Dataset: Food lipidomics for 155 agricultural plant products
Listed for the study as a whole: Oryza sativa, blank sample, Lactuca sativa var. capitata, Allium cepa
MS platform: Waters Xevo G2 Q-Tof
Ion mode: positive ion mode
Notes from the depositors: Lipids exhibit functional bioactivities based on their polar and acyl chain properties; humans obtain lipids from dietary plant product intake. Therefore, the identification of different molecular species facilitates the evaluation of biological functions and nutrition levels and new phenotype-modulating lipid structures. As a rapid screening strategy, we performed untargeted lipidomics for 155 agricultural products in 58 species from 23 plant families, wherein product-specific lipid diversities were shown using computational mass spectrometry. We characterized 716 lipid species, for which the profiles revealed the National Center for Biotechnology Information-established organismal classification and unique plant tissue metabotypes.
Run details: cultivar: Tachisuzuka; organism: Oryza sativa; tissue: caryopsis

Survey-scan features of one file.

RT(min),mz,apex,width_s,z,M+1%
1.19,288.180,1.1e3,7,-,-
1.19,223.131,7.7e2,3,-,-
1.19,297.169,7.1e2,2,-,-
1.19,271.191,6.6e2,3,-,-
1.19,229.105,9.0e2,6,-,-
1.19,267.161,6.7e2,2,-,-
1.19,165.124,6.4e2,2,-,-
1.19,293.187,6.1e2,3,-,-
1.19,269.176,6.0e2,3,-,-
1.19,318.203,8.3e2,3,-,-
1.19,187.131,8.1e2,2,-,-
1.20,243.124,9.3e2,3,-,-
1.20,115.074,7.7e2,7,-,-
1.20,151.100,6.8e2,3,-,-
1.20,650.443,6.0e2,4,-,-
1.21,393.260,7.9e2,1,-,-
1.21,241.145,6.5e2,2,-,-
1.21,187.095,6.2e2,2,-,-
1.21,227.199,9.8e2,6,-,-
1.21,311.291,8.7e2,3,-,-
1.21,255.117,7.4e2,2,-,-
1.22,190.956,1.2e3,10,-,-
1.22,317.279,8.0e2,2,-,-
1.22,280.159,7.9e2,4,-,-
1.22,257.139,7.6e2,2,-,-
1.22,635.415,6.0e2,2,-,-
1.22,269.252,1.1e3,2,-,-
1.22,278.218,8.5e2,3,-,-
1.22,199.098,6.9e2,3,-,-
1.22,651.439,6.9e2,2,-,-
1.22,215.126,6.8e2,4,-,-
1.23,199.170,9.6e2,3,-,-
1.23,195.100,8.5e2,5,-,-
1.23,257.134,8.1e2,2,-,-
1.23,243.121,7.0e2,4,-,-
1.23,129.101,1.1e3,8,-,-
1.23,230.143,8.0e2,2,-,-
1.23,127.075,7.3e2,15,-,-
1.23,276.141,7.3e2,2,-,-
1.24,181.124,1.2e3,1,-,-
1.24,149.933,1.1e3,3,-,-
1.24,353.276,9.3e2,1,-,-
1.24,283.153,8.3e2,2,-,-
1.25,239.127,1.4e3,2,-,-
1.25,146.979,1.4e3,9,-,-
1.25,317.203,1.2e3,1,-,-
1.25,253.181,1.2e3,3,-,-
1.25,245.138,8.5e2,5,-,-
1.25,227.203,1.3e3,1,-,-
1.25,246.168,1.1e3,1,-,-
1.25,139.042,1.1e3,1,-,-
1.25,281.137,7.7e2,1,-,-
1.25,119.083,7.5e2,2,-,-
1.25,301.135,7.2e2,11,-,-
1.25,271.188,6.9e2,1,-,-
1.25,185.080,6.5e2,7,-,-
1.26,195.137,1.1e3,4,-,-
1.26,213.146,8.7e2,2,-,-
1.26,201.114,8.5e2,3,-,-
1.26,297.241,7.4e2,2,-,-
1.26,267.118,6.8e2,3,-,-
1.26,167.105,1.3e3,7,-,-
1.26,225.109,9.3e2,3,-,-
1.26,187.093,8.7e2,3,-,-
1.26,179.105,7.0e2,2,-,-
1.26,355.285,6.8e2,7,-,-
1.26,251.163,6.1e2,2,-,-
1.26,193.146,6.0e2,1,-,-
1.26,155.105,1.6e3,8,-,-
1.26,267.158,8.7e2,2,-,-
1.26,139.074,8.0e2,7,-,-
1.26,167.067,7.4e2,1,-,-
1.26,209.111,6.9e2,3,-,-
1.27,185.113,1.2e3,2,-,-
1.27,262.161,1.2e3,2,-,-
1.27,193.119,1.1e3,5,-,-
1.27,139.108,9.8e2,3,-,-
1.27,309.204,8.4e2,2,-,-
1.27,203.096,6.5e2,2,-,-
1.27,187.129,6.0e2,4,-,-
1.27,269.245,1.5e3,5,-,-
1.27,355.280,1.3e3,2,-,-
1.27,239.129,8.8e2,2,-,-
1.27,223.133,8.4e2,4,-,-
1.27,271.154,6.7e2,4,-,-
1.27,211.091,6.3e2,5,-,-
1.27,316.171,6.3e2,1,-,-
1.27,281.261,6.1e2,3,-,-
1.28,197.117,1.1e3,5,-,-
1.28,199.095,8.4e2,2,-,-
1.28,245.135,8.2e2,2,-,-
1.28,213.182,8.0e2,1,-,-
1.28,109.099,6.5e2,4,-,-
1.28,169.121,6.1e2,5,-,-
1.29,149.929,1.6e3,5,-,-
1.29,255.157,1.3e3,20,-,-
1.29,157.086,1.1e3,66,-,-
1.29,229.142,1.4e3,3,-,-
1.29,197.114,1.1e3,7,-,-
1.29,170.131,9.3e2,2,-,-
